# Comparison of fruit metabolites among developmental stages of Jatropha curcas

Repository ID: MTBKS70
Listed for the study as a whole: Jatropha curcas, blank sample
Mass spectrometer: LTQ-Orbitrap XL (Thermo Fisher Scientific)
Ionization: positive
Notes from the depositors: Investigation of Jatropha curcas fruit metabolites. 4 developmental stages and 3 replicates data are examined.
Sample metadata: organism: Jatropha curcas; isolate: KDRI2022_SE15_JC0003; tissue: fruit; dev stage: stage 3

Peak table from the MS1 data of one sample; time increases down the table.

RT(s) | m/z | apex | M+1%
988 | 504.066 | 5.8e4 | -
988 | 1213.268 | 5.6e4 | 71
988 | 1093.367 | 4.9e4 | 54
988 | 274.548 | 4.4e4 | -
989 | 572.293 | 2.2e5 | 27
989 | 274.176 | 9.9e4 | -
991 | 304.187 | 2.7e5 | 14
991 | 599.161 | 4.2e4 | -
991 | 146.118 | 4.1e4 | -
991 | 1146.754 | 3.9e4 | -
993 | 256.040 | 7.9e4 | -
993 | 280.129 | 4.4e4 | -
995 | 298.097 | 4.2e5 | 13
995 | 453.139 | 9.3e4 | -
995 | 186.076 | 5.1e4 | -
997 | 130.526 | 8.1e4 | -
997 | 918.641 | 6.6e4 | -
997 | 918.841 | 5.9e4 | -
997 | 918.440 | 5.7e4 | -
997 | 235.175 | 5.3e4 | -
999 | 294.145 | 3.7e4 | -
1001 | 822.136 | 1.9e5 | 40
1001 | 787.099 | 1.7e5 | 37
1001 | 413.142 | 5.9e4 | -
1001 | 769.088 | 5.3e4 | -
1003 | 163.039 | 2.3e5 | -
1003 | 192.581 | 1.5e5 | 26
1003 | 805.110 | 8.3e4 | 38
1005 | 127.039 | 2.1e5 | -
1005 | 425.066 | 1.7e5 | -
1005 | 377.084 | 4.2e4 | -
1005 | 148.019 | 4.0e4 | -
1007 | 461.224 | 2.8e5 | 17
1007 | 447.245 | 1.4e5 | 17
1007 | 191.091 | 1.0e5 | -
1007 | 173.081 | 8.0e4 | -
1007 | 600.156 | 5.4e4 | -
1007 | 742.860 | 4.3e4 | -
1009 | 223.108 | 6.1e4 | -
1009 | 209.138 | 4.1e4 | -
1011 | 395.156 | 1.2e5 | -
1011 | 819.108 | 9.7e4 | 30
1011 | 297.139 | 7.5e4 | -
1012 | 503.282 | 1.1e5 | -
1012 | 229.071 | 1.1e5 | -
1012 | 871.266 | 6.8e4 | 46
1012 | 1159.329 | 6.6e4 | 56
1014 | 271.790 | 2.7e5 | 50
1014 | 407.182 | 1.6e5 | 49
1014 | 743.203 | 1.2e5 | 33
1014 | 415.448 | 5.4e4 | -
1016 | 818.105 | 2.3e5 | -
1016 | 444.107 | 8.5e4 | -
1016 | 235.185 | 8.2e4 | 22
1016 | 235.175 | 7.2e4 | -
1016 | 315.071 | 4.4e4 | -
1016 | 267.134 | 4.2e4 | -
1020 | 611.161 | 5.5e4 | -
1020 | 629.171 | 4.0e4 | -
1024 | 200.092 | 4.4e5 | -
1024 | 1305.388 | 1.2e5 | 70
1024 | 898.142 | 4.3e4 | -
1026 | 741.203 | 6.7e4 | 47
1026 | 623.119 | 5.3e4 | -
1027 | 523.103 | 1.5e5 | 24
1027 | 621.143 | 1.2e5 | 24
1027 | 669.125 | 9.9e4 | 36
1027 | 1036.983 | 7.6e4 | -
1027 | 339.571 | 7.5e4 | 33
1027 | 319.057 | 7.2e4 | 26
1027 | 435.129 | 7.2e4 | -
1027 | 285.097 | 6.9e4 | -
1027 | 1109.492 | 6.0e4 | 90
1027 | 470.166 | 4.5e4 | -
1027 | 412.202 | 4.2e4 | -
1027 | 352.161 | 4.2e4 | -
1027 | 637.117 | 3.8e4 | -
1029 | 379.160 | 2.1e5 | 13
1029 | 397.170 | 1.5e5 | -
1029 | 414.197 | 1.2e5 | -
1029 | 180.159 | 1.1e5 | -
1029 | 152.128 | 9.4e4 | -
1029 | 157.084 | 8.6e4 | -
1029 | 316.061 | 5.3e4 | -
1029 | 327.044 | 4.3e4 | -
1031 | 1129.123 | 5.8e4 | 48
1031 | 117.091 | 4.1e4 | -
1031 | 1316.171 | 3.8e4 | -
1033 | 281.113 | 1.9e5 | -
1035 | 188.071 | 3.6e5 | -
1035 | 476.260 | 3.4e5 | 18
1035 | 231.170 | 3.1e5 | -
1035 | 909.209 | 2.6e5 | 45
1035 | 159.006 | 1.1e5 | -
1035 | 295.129 | 4.4e4 | -
1035 | 145.086 | 4.0e4 | -
1036 | 283.118 | 1.3e5 | 45
1036 | 424.174 | 8.6e4 | 38
1036 | 968.231 | 8.5e4 | 57
1036 | 789.151 | 6.4e4 | -
